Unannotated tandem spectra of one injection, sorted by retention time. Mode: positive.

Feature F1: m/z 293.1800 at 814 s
peak_mz | I(rel)
--- | ---
275.1786 | 100
237.0915 | 78
109.0855 | 25
127.1102 | 14
149.0964 | 13
257.2234 | 11
219.1845 | 10
247.2003 | 9
211.0970 | 9
209.1886 | 8
233.2031 | 8
173.0940 | 7
251.2663 | 7
187.1531 | 6

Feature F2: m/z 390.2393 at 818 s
peak_mz | I(rel)
--- | ---
306.2008 | 100
307.1609 | 21
372.2806 | 5
362.2761 | 5

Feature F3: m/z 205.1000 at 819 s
peak_mz | I(rel)
--- | ---
187.1135 | 100
163.1029 | 61
203.0826 | 43
145.0099 | 28
177.1402 | 21
135.1299 | 18
109.1478 | 10
121.1281 | 9
101.1381 | 9
201.0695 | 6
195.2451 | 6

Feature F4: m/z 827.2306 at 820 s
peak_mz | I(rel)
--- | ---
739.6370 | 100
809.5972 | 73
740.6534 | 63
810.6133 | 63
642.6526 | 59
470.7057 | 51
681.3397 | 50
641.5945 | 36
808.8870 | 34
208.0281 | 34
441.1574 | 29
392.4109 | 24
655.3982 | 24
224.0206 | 23

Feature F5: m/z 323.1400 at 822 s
peak_mz | I(rel)
--- | ---
295.1294 | 100
245.0788 | 96
305.1833 | 65
219.0589 | 26
167.0560 | 13
105.0360 | 11
205.1693 | 7
217.1149 | 6
291.1634 | 6
265.2575 | 5
306.1404 | 4
231.0819 | 4
304.3683 | 4

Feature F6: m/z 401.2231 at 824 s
peak_mz | I(rel)
--- | ---
383.2516 | 100
279.0861 | 31
365.3512 | 27
345.1924 | 22
355.2968 | 16
281.1119 | 14
275.2643 | 13
289.2486 | 11
247.1870 | 11
257.2077 | 9
265.1304 | 9
264.1586 | 9
369.1970 | 8
356.2966 | 8

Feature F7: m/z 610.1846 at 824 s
peak_mz | I(rel)
--- | ---
355.0703 | 100
285.0098 | 27
221.0844 | 24
299.0620 | 21
239.0950 | 16
149.0450 | 15
281.0513 | 11
400.9852 | 11
415.0366 | 10
418.9955 | 7
167.0557 | 5
344.9771 | 5

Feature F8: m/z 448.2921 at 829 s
peak_mz | I(rel)
--- | ---
390.3121 | 100
430.3185 | 30
431.3563 | 15
364.4072 | 14
432.2287 | 11
345.4198 | 7
310.2638 | 5

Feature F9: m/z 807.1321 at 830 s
peak_mz | I(rel)
--- | ---
789.3093 | 100
719.6973 | 98
720.6772 | 46
371.3118 | 45
721.4851 | 18
691.5686 | 15
622.7758 | 15
745.3711 | 15
659.6074 | 14
735.5059 | 13
761.7023 | 13
771.4583 | 12
607.2217 | 12
790.3217 | 11

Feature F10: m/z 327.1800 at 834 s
peak_mz | I(rel)
--- | ---
105.0607 | 100
309.1621 | 48
207.1250 | 35
205.1147 | 28
249.1075 | 11
253.2490 | 9
183.1333 | 8
223.0963 | 8
231.1957 | 7
221.0911 | 6
251.1267 | 5
281.2210 | 5
299.1758 | 4

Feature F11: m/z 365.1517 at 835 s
peak_mz | I(rel)
--- | ---
347.2794 | 100
307.2746 | 29
245.0754 | 25
333.1434 | 13
243.1627 | 10
239.2331 | 9
309.1974 | 9
319.3880 | 9
329.3275 | 8
323.3425 | 8
287.2051 | 8
348.3307 | 8
305.2595 | 7
346.3550 | 7

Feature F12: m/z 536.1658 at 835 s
peak_mz | I(rel)
--- | ---
299.0622 | 100
149.0451 | 59
281.0515 | 52
344.9769 | 32
167.0557 | 19
415.0371 | 18
359.0290 | 14
221.0845 | 10
223.0639 | 8
239.0953 | 8
225.0433 | 8
341.0186 | 6
326.9664 | 6

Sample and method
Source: Homo sapiens
MS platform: LTQ Orbitrap Velos
Sample: time: 36 h; material: primary human airway epithelial cells; treatment: icMERS-CoV infection; extract: MPLEx chloroform/methanol, lipid phase; method: lipidomics, positive mode, LC-MS/MS, LTQ Orbitrap Velos
Dataset: Primary human airway epithelial cells lipidome response to an icMERS coronavirus
